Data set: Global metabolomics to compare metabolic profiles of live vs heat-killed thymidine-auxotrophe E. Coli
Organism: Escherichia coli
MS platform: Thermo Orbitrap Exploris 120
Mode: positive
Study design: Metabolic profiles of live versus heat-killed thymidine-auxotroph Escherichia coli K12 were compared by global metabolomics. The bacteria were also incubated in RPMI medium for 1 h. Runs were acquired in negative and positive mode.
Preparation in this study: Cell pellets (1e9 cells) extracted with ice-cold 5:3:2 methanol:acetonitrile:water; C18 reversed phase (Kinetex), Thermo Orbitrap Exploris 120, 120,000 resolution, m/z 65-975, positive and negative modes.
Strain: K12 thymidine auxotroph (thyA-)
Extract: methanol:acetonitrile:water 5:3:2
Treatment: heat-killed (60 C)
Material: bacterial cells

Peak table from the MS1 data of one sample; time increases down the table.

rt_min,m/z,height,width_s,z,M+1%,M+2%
1.97,343.296,6.9e5,2,1,18,-
1.97,365.278,1.1e5,2,-,-,-
1.97,215.164,7.9e4,2,-,-,-
1.97,423.141,4.9e4,3,-,-,-
1.97,401.160,4.0e4,2,-,-,-
1.97,99.081,3.9e4,2,-,-,-
1.97,214.180,1.1e5,2,-,-,-
1.97,236.162,8.8e4,2,-,-,-
1.97,209.154,5.1e4,5,-,-,-
1.97,179.143,4.1e4,4,-,-,-
1.97,371.316,3.3e5,10,1,23,-
1.97,411.178,6.0e4,2,-,-,-
1.97,205.122,4.5e4,4,-,-,-
1.97,383.259,4.5e4,4,-,-,-
1.97,339.141,3.9e4,2,-,-,-
1.98,230.248,3.0e5,2,1,17,-
1.98,163.112,2.9e5,2,1,11,-
1.98,398.230,7.9e4,3,-,-,-
1.98,442.338,6.6e4,2,-,-,-
1.98,227.164,6.6e4,2,-,-,-
1.98,410.239,4.5e4,1,-,-,-
1.98,415.194,4.5e4,2,-,-,-
1.98,383.204,3.8e4,6,-,-,-
1.98,349.199,3.4e4,7,-,-,-
1.98,351.214,6.8e4,7,-,-,-
1.99,393.298,4.4e5,6,1,20,-
1.99,277.128,1.5e5,2,-,-,-
1.99,195.138,5.1e4,5,-,-,-
1.99,335.219,4.9e4,7,-,-,-
1.99,337.235,4.8e4,4,-,-,-
1.99,369.225,4.5e4,5,-,-,-
1.99,443.126,3.9e4,2,-,-,-
1.99,140.068,3.9e4,7,-,-,-
1.99,421.144,3.9e4,2,-,-,-
1.99,611.424,3.7e4,1,-,-,-
1.99,351.301,3.5e4,4,-,-,-
1.99,313.237,5.7e5,2,1,17,-
1.99,299.110,3.4e5,1,1,12,-
1.99,381.167,2.3e5,1,1,26,-
1.99,397.325,1.9e5,10,1,23,-
1.99,375.212,1.3e5,2,1,26,-
1.99,213.600,1.1e5,2,-,-,-
1.99,327.141,1.1e5,1,-,-,-
1.99,322.186,1.0e5,2,-,-,-
1.99,277.216,7.3e4,3,-,-,-
1.99,450.343,6.4e4,1,-,-,-
1.99,348.275,5.9e4,3,-,-,-
1.99,411.188,5.6e4,2,-,-,-
1.99,426.194,5.6e4,2,-,-,-
1.99,214.601,5.1e4,1,-,-,-
1.99,426.171,4.6e4,2,-,-,-
1.99,433.170,4.5e4,2,-,-,-
1.99,428.194,4.1e4,2,-,-,-
1.99,235.114,3.8e4,2,-,-,-
2.00,302.305,2.2e5,2,-,-,-
2.00,359.185,2.1e5,3,1,22,-
2.00,234.114,6.3e4,2,-,-,-
2.00,318.300,4.9e4,2,-,-,-
2.00,284.910,4.1e4,6,-,-,-
2.00,225.185,3.9e4,8,-,-,-
2.00,405.285,6.3e5,2,1,23,-
2.00,109.522,2.4e5,16,-,-,-
2.00,224.988,6.5e4,12,-,-,-
2.01,144.982,5.1e5,5,-,-,-
2.01,242.567,1.8e5,1,-,-,-
2.01,740.407,9.2e4,2,-,-,-
2.01,491.101,6.2e4,2,-,-,-
2.01,717.527,6.2e4,3,-,-,-
2.01,391.209,4.8e4,3,-,-,-
2.01,724.590,4.6e4,6,-,-,-
2.01,199.180,4.3e4,9,-,-,-
2.01,143.107,4.0e4,2,-,-,-
2.01,105.069,6.2e5,2,-,-,-
2.01,88.371,4.8e5,2,-,-,-
2.01,87.821,3.3e5,1,-,-,-
2.01,165.076,3.0e5,1,-,-,-
2.01,88.483,2.1e5,1,-,-,-
2.01,272.258,2.0e5,1,-,-,-
2.01,96.796,1.8e5,1,-,-,-
2.01,545.137,1.5e5,2,-,-,-
2.01,87.932,1.4e5,1,-,-,-
2.01,477.077,1.0e5,1,-,-,-
2.01,88.076,8.5e4,1,-,-,-
2.01,814.314,7.2e4,2,-,-,-
2.01,428.138,7.1e4,2,-,-,-
2.01,397.785,7.0e4,8,-,-,-
2.01,90.146,6.6e4,2,-,-,-
2.01,136.022,6.3e4,2,-,-,-
2.01,396.781,5.7e4,6,-,-,-
2.01,247.227,4.7e4,2,-,-,-
2.01,181.122,4.7e4,2,-,-,-
2.01,357.239,4.3e4,7,-,-,-
2.01,757.609,3.6e4,3,-,-,-
2.02,527.287,5.5e5,7,-,-,-
2.02,424.246,5.5e5,2,1,22,-
2.02,270.316,2.6e5,2,1,24,-
2.02,764.632,1.2e5,4,-,-,-
2.02,468.124,7.9e4,2,-,-,-
2.02,281.248,7.8e4,7,-,-,-
2.02,258.279,7.7e4,2,-,-,-
2.02,181.988,6.9e4,5,-,-,-
2.02,155.107,6.6e4,3,-,-,-
2.02,385.184,5.2e4,2,-,-,-
2.02,217.105,4.0e4,2,-,-,-
2.02,223.133,3.4e4,4,-,-,-
2.02,69.070,1.7e5,1,-,-,-
2.02,716.523,1.4e5,4,-,-,-
2.02,758.612,1.1e5,4,-,-,-
2.02,90.977,1.0e5,2,-,-,-
2.02,143.143,1.0e5,2,-,-,-
2.02,468.272,8.7e4,2,-,-,-
2.02,85.084,8.0e4,2,-,-,-
2.02,100.112,7.6e4,2,-,-,-
2.02,82.053,7.5e4,3,-,-,-
2.02,151.131,7.4e4,3,-,-,-
2.02,241.216,7.3e4,3,-,-,-
2.02,335.306,6.9e4,4,-,-,-
2.02,261.110,6.7e4,1,-,-,-
2.02,727.600,6.5e4,5,-,-,-
2.02,485.170,4.6e4,1,-,-,-
2.02,283.227,4.5e4,2,-,-,-
2.02,362.926,4.5e4,5,-,-,-
2.02,306.895,4.2e4,5,-,-,-
2.02,739.641,6.4e5,4,-,-,-
2.02,223.988,6.3e5,15,1,7,-
2.02,250.178,4.6e5,1,-,-,-
2.02,158.964,2.1e5,2,-,-,-
2.02,691.511,2.1e5,5,-,-,-
2.02,226.952,1.7e5,2,-,-,-
2.02,207.018,1.7e5,12,-,-,-
2.02,732.617,1.6e5,4,-,-,-
2.02,283.118,1.6e5,2,-,-,-
2.02,760.619,1.6e5,3,1,62,-
2.02,704.523,1.4e5,5,1,46,-
2.02,616.177,1.4e5,2,1,52,-
2.02,112.520,1.3e5,2,-,-,-
2.02,98.014,1.2e5,14,-,-,-
2.02,745.558,1.1e5,3,-,-,-
2.02,155.143,1.1e5,4,-,-,-
2.02,730.610,1.0e5,4,-,-,-
2.02,294.939,9.6e4,2,-,-,-
2.02,216.923,9.0e4,3,-,-,-
2.02,636.351,8.6e4,2,-,-,-
2.02,728.604,7.3e4,4,-,-,-
2.02,211.169,7.1e4,3,-,-,-
2.02,446.228,6.9e4,2,-,-,-
2.02,726.597,6.6e4,3,-,-,-
2.02,82.294,6.6e4,4,-,-,-
2.02,297.242,6.6e4,9,-,-,-
2.02,82.071,5.8e4,4,-,-,-
2.02,664.492,5.7e4,2,-,-,-
2.02,756.605,4.8e4,4,-,-,-
2.02,327.271,3.9e4,4,-,-,-
2.03,718.539,7.3e5,5,-,-,-
2.03,546.488,7.0e5,4,-,-,-
2.03,737.634,5.4e5,4,-,-,-
2.03,762.626,2.1e5,3,1,30,-
2.03,381.330,1.7e5,4,-,-,-
2.03,692.524,1.7e5,4,1,39,-
2.03,733.620,1.5e5,5,-,-,-
2.03,403.175,1.2e5,2,-,-,-
2.03,425.156,1.1e5,2,-,-,-
2.03,174.128,1.0e5,2,-,-,-
2.03,759.616,9.4e4,2,-,-,-
2.03,720.545,8.7e4,4,-,-,-
2.03,463.188,8.0e4,2,-,-,-
2.03,729.607,7.9e4,5,-,-,-
2.03,116.144,5.5e4,3,-,-,-
2.03,169.159,4.0e4,2,-,-,-
2.03,354.285,3.9e4,4,-,-,-
2.03,213.146,9.1e5,1,-,-,-
2.03,467.121,3.4e5,5,-,-,-
2.03,340.358,1.2e5,2,-,-,-
2.04,241.567,8.9e5,4,2,28,-
2.04,263.080,4.9e5,5,-,-,-
2.04,243.068,1.9e5,2,-,-,-
2.04,265.107,8.4e5,2,1,25,-
2.04,415.642,5.6e5,4,-,-,-
2.04,102.291,2.8e5,1,-,-,-
2.04,528.108,1.5e5,4,-,-,-
2.05,444.238,8.1e5,2,1,23,-
2.05,293.102,7.4e5,1,-,-,-
2.05,127.039,6.8e5,2,-,-,-
2.05,262.080,5.7e5,2,-,-,-
2.05,418.223,5.3e5,2,1,44,-
2.05,101.052,4.8e5,4,-,-,-
2.05,469.233,4.4e5,2,-,-,-
2.05,106.072,4.1e5,2,-,-,-
2.05,88.043,3.9e5,3,-,-,-
2.05,385.165,3.8e5,1,-,-,-
2.05,448.233,3.5e5,4,-,-,-
2.05,111.044,3.4e5,1,-,-,-
2.05,145.050,3.2e5,2,-,-,-
2.05,487.244,2.9e5,2,-,-,-
2.05,97.046,2.8e5,2,-,-,-
2.05,88.594,2.3e5,4,-,-,-
2.05,687.249,2.2e5,2,-,-,-
2.05,198.835,2.1e5,1,-,-,-
2.05,264.078,2.0e5,4,-,-,-
2.05,197.596,2.0e5,2,-,-,-
